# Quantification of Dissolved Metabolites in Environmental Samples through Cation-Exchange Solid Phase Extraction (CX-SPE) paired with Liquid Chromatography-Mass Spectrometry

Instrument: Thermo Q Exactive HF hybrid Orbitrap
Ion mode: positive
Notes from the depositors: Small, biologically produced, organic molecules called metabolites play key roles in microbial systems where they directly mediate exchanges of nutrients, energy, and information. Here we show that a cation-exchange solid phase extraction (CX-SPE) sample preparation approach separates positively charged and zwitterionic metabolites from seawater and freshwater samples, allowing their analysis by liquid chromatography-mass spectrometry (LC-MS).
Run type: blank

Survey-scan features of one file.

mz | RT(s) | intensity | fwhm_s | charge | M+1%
506.040 | 592 | 1.6e4 | 7 | - | -
272.152 | 592 | 1.6e4 | 20 | - | -
105.045 | 593 | 8.2e4 | 222 | - | -
171.077 | 593 | 2.2e4 | 9 | - | -
198.149 | 593 | 1.8e4 | 7 | - | -
145.986 | 594 | 2.8e4 | 130 | - | -
532.721 | 594 | 2.6e4 | 45 | 2 | 82
133.063 | 594 | 2.4e4 | 32 | - | -
111.017 | 594 | 2.3e4 | 8 | - | -
154.050 | 594 | 2.1e4 | 19 | - | -
184.170 | 594 | 1.5e4 | 7 | - | -
490.710 | 594 | 1.5e4 | 8 | - | -
140.034 | 595 | 1.8e4 | 10 | - | -
429.699 | 595 | 1.7e4 | 11 | - | -
224.100 | 595 | 1.5e4 | 8 | - | -
106.053 | 596 | 4.6e4 | 10 | - | -
157.170 | 596 | 2.4e4 | 92 | - | -
186.222 | 596 | 1.8e4 | 24 | - | -
210.113 | 597 | 1.8e4 | 8 | - | -
131.163 | 597 | 1.6e4 | 11 | - | -
187.144 | 598 | 4.1e4 | 32 | - | -
563.079 | 598 | 2.2e4 | 21 | - | -
84.081 | 598 | 1.8e4 | 10 | - | -
251.223 | 598 | 1.7e4 | 7 | - | -
245.150 | 598 | 1.6e4 | 6 | - | -
162.113 | 599 | 4.9e4 | 17 | - | -
464.993 | 599 | 2.7e4 | 76 | - | -
212.902 | 599 | 2.6e4 | 20 | - | -
492.325 | 599 | 2.2e4 | 134 | - | -
226.054 | 599 | 2.2e4 | 20 | - | -
243.150 | 599 | 2.1e4 | 32 | - | -
335.158 | 599 | 2.1e4 | 22 | - | -
226.108 | 599 | 1.7e4 | 7 | - | -
153.102 | 599 | 1.7e4 | 6 | - | -
154.087 | 599 | 1.6e4 | 12 | - | -
98.097 | 599 | 1.6e4 | 12 | - | -
313.997 | 599 | 1.6e4 | 10 | - | -
261.121 | 599 | 1.5e4 | 21 | - | -
112.040 | 599 | 1.5e4 | 11 | - | -
158.154 | 600 | 8.5e4 | 49 | - | -
157.134 | 600 | 1.9e4 | 8 | - | -
115.095 | 600 | 1.8e4 | 11 | - | -
300.885 | 600 | 1.6e4 | 14 | - | -
146.118 | 601 | 3.3e4 | 37 | - | -
227.175 | 601 | 2.0e4 | 19 | - | -
160.133 | 601 | 1.8e4 | 8 | - | -
166.975 | 602 | 8.3e4 | 114 | - | -
469.705 | 602 | 3.7e4 | 83 | - | -
379.592 | 602 | 2.4e4 | 18 | - | -
217.089 | 602 | 2.3e4 | 8 | - | -
104.107 | 602 | 2.1e4 | 19 | - | -
474.646 | 602 | 1.8e4 | 7 | - | -
229.199 | 602 | 1.7e4 | 30 | - | -
371.092 | 602 | 1.7e4 | 16 | - | -
244.118 | 602 | 1.5e4 | 21 | - | -
431.014 | 603 | 7.9e4 | 172 | - | -
142.123 | 603 | 2.3e4 | 39 | - | -
336.181 | 603 | 2.1e4 | 113 | - | -
275.278 | 603 | 2.0e4 | 8 | - | -
121.076 | 604 | 2.2e4 | 130 | - | -
108.081 | 604 | 1.7e4 | 22 | - | -
138.969 | 604 | 1.7e4 | 8 | - | -
525.106 | 604 | 1.4e4 | 8 | - | -
141.077 | 605 | 3.3e4 | 15 | - | -
167.129 | 605 | 3.1e4 | 14 | - | -
194.104 | 605 | 3.0e4 | 8 | - | -
68.050 | 605 | 2.1e4 | 26 | - | -
132.077 | 605 | 1.8e4 | 6 | - | -
164.119 | 605 | 1.7e4 | 8 | - | -
184.170 | 605 | 1.7e4 | 17 | - | -
156.991 | 605 | 1.6e4 | 10 | - | -
102.067 | 606 | 1.1e5 | 6 | - | -
129.103 | 606 | 1.1e5 | 11 | - | -
103.087 | 606 | 1.1e5 | 11 | - | -
89.072 | 606 | 8.2e4 | 15 | - | -
154.098 | 606 | 7.9e4 | 6 | - | -
151.098 | 606 | 7.0e4 | 9 | - | -
138.103 | 606 | 7.0e4 | 10 | - | -
100.087 | 606 | 6.8e4 | 10 | - | -
137.082 | 606 | 6.5e4 | 9 | - | -
142.098 | 606 | 6.4e4 | 10 | - | -
117.066 | 606 | 6.3e4 | 12 | - | -
169.109 | 606 | 6.1e4 | 8 | - | -
150.103 | 606 | 5.5e4 | 11 | - | -
128.119 | 606 | 5.4e4 | 10 | - | -
144.113 | 606 | 5.3e4 | 9 | - | -
139.098 | 606 | 5.3e4 | 9 | - | -
153.114 | 606 | 5.1e4 | 9 | - | -
116.082 | 606 | 5.0e4 | 12 | - | -
155.093 | 606 | 4.9e4 | 9 | - | -
117.103 | 606 | 4.9e4 | 11 | - | -
128.057 | 606 | 4.8e4 | 11 | - | -
99.067 | 606 | 4.8e4 | 6 | - | -
123.067 | 606 | 4.6e4 | 5 | - | -
114.067 | 606 | 4.5e4 | 9 | - | -
152.118 | 606 | 4.2e4 | 13 | - | -
154.134 | 606 | 3.9e4 | 8 | - | -
181.109 | 606 | 3.7e4 | 9 | - | -
88.088 | 606 | 3.5e4 | 14 | - | -
179.093 | 606 | 3.3e4 | 7 | - | -
164.093 | 606 | 3.2e4 | 12 | - | -
429.198 | 606 | 3.1e4 | 71 | - | -
178.109 | 606 | 2.9e4 | 16 | - | -
175.098 | 606 | 2.9e4 | 24 | - | -
155.129 | 606 | 2.9e4 | 13 | - | -
180.113 | 606 | 2.7e4 | 13 | - | -
184.108 | 606 | 2.4e4 | 24 | - | -
113.083 | 606 | 2.3e4 | 10 | - | -
134.071 | 606 | 2.2e4 | 38 | - | -
172.108 | 606 | 2.2e4 | 9 | - | -
249.124 | 606 | 2.2e4 | 63 | - | -
153.102 | 606 | 2.0e4 | 27 | - | -
185.129 | 606 | 1.9e4 | 24 | - | -
159.113 | 606 | 1.8e4 | 22 | - | -
155.082 | 606 | 1.7e4 | 4 | - | -
319.055 | 606 | 1.6e4 | 12 | - | -
159.031 | 606 | 1.6e4 | 8 | - | -
243.134 | 606 | 1.5e4 | 8 | - | -
170.093 | 607 | 4.6e4 | 9 | - | -
156.113 | 607 | 4.0e4 | 8 | - | -
381.110 | 607 | 3.2e4 | 12 | - | -
466.991 | 607 | 3.2e4 | 43 | - | -
182.129 | 607 | 3.1e4 | 9 | - | -
183.124 | 607 | 3.1e4 | 8 | - | -
193.109 | 607 | 2.9e4 | 8 | - | -
197.104 | 607 | 2.5e4 | 7 | - | -
158.081 | 607 | 2.2e4 | 67 | - | -
185.140 | 607 | 2.1e4 | 14 | - | -
194.129 | 607 | 2.1e4 | 8 | - | -
220.119 | 607 | 2.0e4 | 10 | - | -
127.050 | 607 | 2.0e4 | 37 | - | -
199.119 | 607 | 2.0e4 | 7 | - | -
239.150 | 607 | 1.9e4 | 20 | - | -
204.125 | 607 | 1.9e4 | 10 | - | -
148.112 | 607 | 1.8e4 | 8 | - | -
452.322 | 607 | 1.8e4 | 5 | - | -
275.104 | 607 | 1.8e4 | 7 | - | -
135.044 | 607 | 1.7e4 | 8 | - | -
487.080 | 608 | 3.5e4 | 11 | - | -
224.100 | 608 | 2.1e4 | 143 | - | -
135.067 | 608 | 1.8e4 | 9 | - | -
93.035 | 608 | 1.8e4 | 37 | - | -
89.108 | 608 | 1.6e4 | 18 | - | -
173.092 | 608 | 1.5e4 | 14 | - | -
107.050 | 609 | 7.7e4 | 40 | - | -
197.140 | 609 | 1.8e4 | 8 | - | -
61.042 | 609 | 1.7e4 | 12 | - | -
275.992 | 610 | 5.8e4 | 11 | - | -
106.053 | 610 | 4.6e4 | 8 | - | -
348.134 | 610 | 2.4e4 | 8 | - | -
470.207 | 610 | 2.1e4 | 9 | - | -
149.060 | 610 | 1.7e4 | 44 | - | -
298.177 | 610 | 1.5e4 | 8 | - | -
120.066 | 611 | 1.1e5 | 16 | - | -
456.028 | 611 | 7.5e4 | 134 | - | -
86.072 | 611 | 2.3e4 | 15 | - | -
211.294 | 611 | 2.3e4 | 27 | - | -
212.901 | 611 | 2.1e4 | 26 | - | -
136.022 | 612 | 5.9e4 | 10 | - | -
181.097 | 612 | 2.2e4 | 7 | - | -
411.261 | 612 | 1.9e4 | 15 | - | -
371.092 | 612 | 1.8e4 | 7 | - | -
220.133 | 612 | 1.5e4 | 10 | - | -
109.102 | 613 | 1.7e4 | 41 | - | -
313.996 | 614 | 1.6e4 | 8 | - | -
166.087 | 614 | 1.6e4 | 17 | - | -
576.194 | 616 | 2.3e4 | 31 | - | -
397.974 | 616 | 1.8e4 | 42 | - | -
315.301 | 616 | 1.6e4 | 17 | - | -
313.144 | 617 | 2.6e4 | 459 | - | -
162.103 | 617 | 2.0e4 | 81 | - | -
180.102 | 617 | 1.7e4 | 23 | - | -
99.092 | 618 | 1.1e5 | 5 | - | -
130.098 | 618 | 1.0e5 | 4 | - | -
102.067 | 618 | 9.3e4 | 5 | - | -
137.082 | 618 | 8.0e4 | 4 | - | -
154.098 | 618 | 7.4e4 | 5 | - | -
112.062 | 618 | 6.7e4 | 17 | - | -
128.119 | 618 | 6.5e4 | 4 | - | -
96.056 | 618 | 6.1e4 | 21 | - | -
152.118 | 618 | 5.4e4 | 4 | - | -
100.051 | 618 | 4.4e4 | 5 | - | -
123.067 | 618 | 3.6e4 | 6 | - | -
129.041 | 618 | 3.0e4 | 12 | - | -
177.114 | 618 | 2.5e4 | 16 | - | -
137.108 | 618 | 2.2e4 | 48 | - | -
340.620 | 618 | 1.6e4 | 15 | - | -
210.113 | 618 | 1.5e4 | 6 | - | -
385.099 | 619 | 4.6e4 | 14 | - | -
458.025 | 619 | 3.7e4 | 109 | - | -
120.081 | 619 | 2.2e4 | 24 | - | -
70.041 | 619 | 2.1e4 | 14 | - | -
135.067 | 619 | 2.0e4 | 9 | - | -
415.132 | 619 | 1.9e4 | 13 | - | -
561.210 | 619 | 1.7e4 | 11 | - | -
148.112 | 619 | 1.7e4 | 8 | - | -
353.207 | 619 | 1.7e4 | 27 | - | -
128.071 | 619 | 1.5e4 | 8 | - | -
152.029 | 620 | 7.1e4 | 12 | - | -
596.187 | 620 | 2.7e4 | 11 | - | -
540.231 | 620 | 2.2e4 | 37 | - | -
170.027 | 620 | 1.9e4 | 16 | - | -
138.969 | 620 | 1.8e4 | 61 | - | -
86.072 | 620 | 1.5e4 | 12 | - | -
174.011 | 621 | 8.4e4 | 12 | - | -
122.060 | 621 | 2.0e4 | 42 | - | -
86.097 | 621 | 1.8e4 | 21 | - | -
98.985 | 621 | 1.7e4 | 5 | - | -
574.206 | 621 | 1.5e4 | 11 | - | -
85.052 | 621 | 1.4e4 | 8 | - | -
132.043 | 622 | 4.2e4 | 12 | - | -
198.149 | 622 | 1.9e4 | 111 | - | -
233.112 | 622 | 1.8e4 | 8 | - | -
129.139 | 622 | 1.8e4 | 8 | - | -
250.178 | 622 | 1.7e4 | 6 | - | -
244.118 | 622 | 1.4e4 | 14 | - | -
141.955 | 623 | 3.3e4 | 10 | - | -
564.131 | 623 | 2.3e4 | 7 | - | -
452.322 | 623 | 1.9e4 | 22 | - | -
108.045 | 623 | 1.8e4 | 23 | - | -
380.174 | 623 | 1.6e4 | 31 | - | -
227.139 | 623 | 1.4e4 | 14 | - | -
353.043 | 624 | 5.6e4 | 8 | - | -
84.081 | 624 | 1.9e4 | 77 | - | -
150.092 | 624 | 1.8e4 | 17 | - | -
97.051 | 624 | 1.6e4 | 15 | - | -
135.102 | 624 | 1.5e4 | 7 | - | -
313.996 | 624 | 1.4e4 | 12 | - | -
312.276 | 625 | 3.0e4 | 124 | - | -
134.081 | 625 | 2.2e4 | 10 | - | -
163.937 | 625 | 2.1e4 | 6 | - | -
227.176 | 625 | 1.8e4 | 26 | - | -
181.097 | 625 | 1.7e4 | 5 | - | -
180.102 | 625 | 1.7e4 | 181 | - | -
371.093 | 625 | 1.5e4 | 6 | - | -
139.076 | 625 | 1.5e4 | 8 | - | -
161.092 | 626 | 8.7e4 | 11 | - | -
205.069 | 626 | 5.2e4 | 16 | - | -
358.163 | 626 | 2.6e4 | 94 | - | -
210.076 | 626 | 2.3e4 | 13 | - | -
369.102 | 626 | 2.0e4 | 28 | - | -
100.040 | 626 | 1.9e4 | 15 | - | -
159.031 | 626 | 1.6e4 | 16 | - | -
155.093 | 627 | 2.0e4 | 11 | - | -
97.065 | 627 | 1.8e4 | 23 | - | -
204.124 | 627 | 1.8e4 | 24 | - | -
536.166 | 627 | 1.8e4 | 9 | - | -
407.051 | 627 | 1.7e4 | 18 | - | -
261.121 | 627 | 1.7e4 | 9 | - | -
411.261 | 627 | 1.6e4 | 20 | - | -
293.039 | 627 | 1.4e4 | 14 | - | -
252.138 | 628 | 1.7e4 | 23 | - | -
151.050 | 628 | 1.5e4 | 33 | - | -
89.060 | 628 | 1.4e4 | 13 | - | -
133.064 | 629 | 2.2e4 | 9 | - | -
563.079 | 629 | 1.4e4 | 7 | - | -
128.118 | 629 | 2.5e4 | 11 | - | -
156.113 | 629 | 2.4e4 | 8 | - | -
136.971 | 629 | 1.9e4 | 52 | - | -
139.098 | 629 | 1.9e4 | 24 | - | -
184.108 | 629 | 1.6e4 | 12 | - | -
275.278 | 630 | 1.7e4 | 49 | - | -
169.097 | 630 | 1.5e4 | 24 | - | -
116.082 | 632 | 1.9e4 | 6 | - | -
136.076 | 632 | 1.7e4 | 282 | - | -
180.045 | 632 | 1.7e4 | 14 | - | -
401.249 | 632 | 1.6e4 | 14 | - | -
175.108 | 632 | 1.9e4 | 72 | - | -
368.601 | 632 | 1.9e4 | 20 | - | -
185.140 | 632 | 1.6e4 | 7 | - | -
94.053 | 632 | 1.4e4 | 11 | - | -
678.997 | 633 | 1.7e4 | 29 | - | -
256.059 | 634 | 7.4e4 | 111 | - | -
186.222 | 634 | 1.6e4 | 22 | - | -
379.592 | 634 | 1.6e4 | 24 | - | -
158.097 | 634 | 1.5e4 | 28 | - | -
173.129 | 635 | 2.3e4 | 19 | - | -
170.118 | 635 | 2.1e4 | 95 | - | -
176.140 | 635 | 1.7e4 | 29 | - | -
350.612 | 635 | 1.5e4 | 14 | - | -
96.058 | 635 | 1.5e4 | 6 | - | -
136.022 | 636 | 5.5e4 | 17 | - | -
148.112 | 637 | 1.5e4 | 7 | - | -
475.705 | 638 | 2.8e4 | 69 | - | -
162.076 | 638 | 1.6e4 | 13 | - | -
128.071 | 639 | 1.6e4 | 33 | - | -
154.087 | 639 | 1.6e4 | 13 | - | -
561.082 | 640 | 1.7e4 | 14 | - | -
722.511 | 641 | 1.9e4 | 34 | - | -
217.107 | 641 | 1.8e4 | 15 | - | -
448.693 | 641 | 1.5e4 | 11 | - | -
178.108 | 642 | 2.0e4 | 16 | - | -
180.113 | 642 | 1.7e4 | 15 | - | -
144.113 | 643 | 1.9e4 | 10 | - | -
103.956 | 643 | 1.7e4 | 35 | - | -
316.015 | 644 | 1.9e4 | 54 | - | -
210.113 | 644 | 1.9e4 | 17 | - | -
178.036 | 644 | 1.7e4 | 7 | - | -
166.087 | 644 | 1.5e4 | 14 | - | -
134.097 | 645 | 1.5e4 | 6 | - | -
215.103 | 646 | 1.6e4 | 7 | - | -
133.064 | 647 | 2.3e4 | 34 | - | -
229.199 | 647 | 1.6e4 | 26 | - | -
447.692 | 648 | 6.8e4 | 86 | 2 | 74
139.098 | 649 | 2.4e4 | 11 | - | -
515.988 | 649 | 2.3e4 | 52 | - | -
127.062 | 649 | 1.5e4 | 11 | - | -
314.018 | 650 | 4.3e4 | 114 | - | -
185.129 | 650 | 1.5e4 | 13 | - | -
131.118 | 650 | 1.5e4 | 5 | - | -
291.069 | 650 | 1.6e4 | 31 | - | -
124.040 | 653 | 4.5e4 | 16 | - | -
233.124 | 653 | 2.6e4 | 16 | - | -
296.053 | 654 | 5.8e4 | 60 | - | -
133.062 | 654 | 2.1e4 | 39 | - | -
175.072 | 654 | 1.8e4 | 16 | - | -
302.306 | 654 | 1.5e4 | 31 | - | -
136.971 | 654 | 1.5e4 | 17 | - | -
68.050 | 655 | 1.8e4 | 44 | - | -
239.149 | 655 | 1.6e4 | 35 | - | -
147.077 | 656 | 2.1e4 | 28 | - | -
196.061 | 658 | 2.8e4 | 19 | - | -
243.150 | 658 | 1.7e4 | 33 | - | -
102.075 | 659 | 1.9e4 | 26 | - | -
152.118 | 661 | 2.8e4 | 24 | - | -
185.140 | 661 | 1.8e4 | 21 | - | -
98.080 | 661 | 1.6e4 | 24 | - | -
102.067 | 662 | 1.0e5 | 7 | - | -
114.103 | 662 | 9.3e4 | 6 | - | -
130.098 | 662 | 9.2e4 | 4 | - | -
99.092 | 662 | 8.4e4 | 8 | - | -
169.109 | 662 | 7.1e4 | 4 | - | -
117.066 | 662 | 6.6e4 | 8 | - | -
154.098 | 662 | 6.5e4 | 7 | - | -
142.098 | 662 | 6.5e4 | 7 | - | -
137.082 | 662 | 5.9e4 | 5 | - | -
168.113 | 662 | 5.8e4 | 7 | - | -
151.098 | 662 | 5.6e4 | 8 | - | -
167.093 | 662 | 4.9e4 | 4 | - | -
153.114 | 662 | 4.9e4 | 7 | - | -
123.067 | 662 | 4.8e4 | 9 | - | -
128.119 | 662 | 4.3e4 | 11 | - | -
156.113 | 662 | 4.3e4 | 4 | - | -
144.113 | 662 | 4.2e4 | 10 | - | -
155.093 | 662 | 4.1e4 | 10 | - | -
170.093 | 662 | 4.1e4 | 11 | - | -
158.093 | 662 | 3.8e4 | 6 | - | -
172.108 | 662 | 3.7e4 | 4 | - | -
139.098 | 662 | 3.7e4 | 7 | - | -
181.109 | 662 | 3.7e4 | 7 | - | -
116.082 | 662 | 3.5e4 | 11 | - | -
130.134 | 662 | 3.3e4 | 11 | - | -
183.124 | 662 | 3.2e4 | 8 | - | -
167.129 | 662 | 3.2e4 | 11 | - | -
193.109 | 662 | 3.1e4 | 6 | - | -
179.093 | 662 | 3.1e4 | 8 | - | -
99.067 | 662 | 3.0e4 | 11 | - | -
177.114 | 662 | 3.0e4 | 8 | - | -
207.124 | 662 | 2.9e4 | 21 | - | -
170.129 | 662 | 2.9e4 | 11 | - | -
141.077 | 662 | 2.7e4 | 23 | - | -
184.108 | 662 | 2.5e4 | 29 | - | -
134.071 | 662 | 2.4e4 | 29 | - | -
245.114 | 662 | 2.2e4 | 12 | - | -
158.129 | 662 | 2.2e4 | 8 | - | -
164.093 | 662 | 2.1e4 | 16 | - | -
155.082 | 662 | 2.1e4 | 33 | - | -
175.098 | 662 | 2.0e4 | 32 | - | -
154.134 | 662 | 1.9e4 | 11 | - | -
86.072 | 662 | 1.9e4 | 31 | - | -
202.108 | 662 | 1.9e4 | 19 | - | -
137.108 | 662 | 1.9e4 | 20 | - | -
88.088 | 662 | 1.8e4 | 23 | - | -
98.985 | 662 | 1.7e4 | 195 | - | -
153.102 | 662 | 1.7e4 | 39 | - | -
234.135 | 662 | 1.7e4 | 11 | - | -
374.029 | 662 | 1.6e4 | 18 | - | -
180.113 | 662 | 1.5e4 | 22 | - | -
158.081 | 662 | 1.5e4 | 135 | - | -
120.056 | 663 | 3.7e4 | 15 | - | -
122.060 | 663 | 1.9e4 | 107 | - | -
93.035 | 663 | 1.8e4 | 22 | - | -
135.067 | 663 | 1.6e4 | 37 | - | -
114.055 | 663 | 1.6e4 | 22 | - | -
169.097 | 663 | 1.6e4 | 14 | - | -
144.081 | 663 | 1.6e4 | 28 | - | -
156.102 | 663 | 1.4e4 | 27 | - | -
168.946 | 664 | 6.8e4 | 45 | - | -
112.062 | 664 | 5.2e4 | 9 | - | -
362.024 | 664 | 3.9e4 | 61 | - | -
722.510 | 664 | 1.7e4 | 11 | - | -
100.040 | 665 | 2.0e4 | 21 | - | -
148.112 | 665 | 1.8e4 | 36 | - | -
129.957 | 665 | 1.7e4 | 24 | - | -
86.097 | 665 | 1.5e4 | 11 | - | -
151.050 | 665 | 1.5e4 | 10 | - | -
135.044 | 665 | 1.5e4 | 12 | - | -
209.154 | 666 | 1.7e4 | 84 | - | -
179.065 | 667 | 3.6e4 | 80 | - | -
126.078 | 667 | 2.2e4 | 119 | - | -
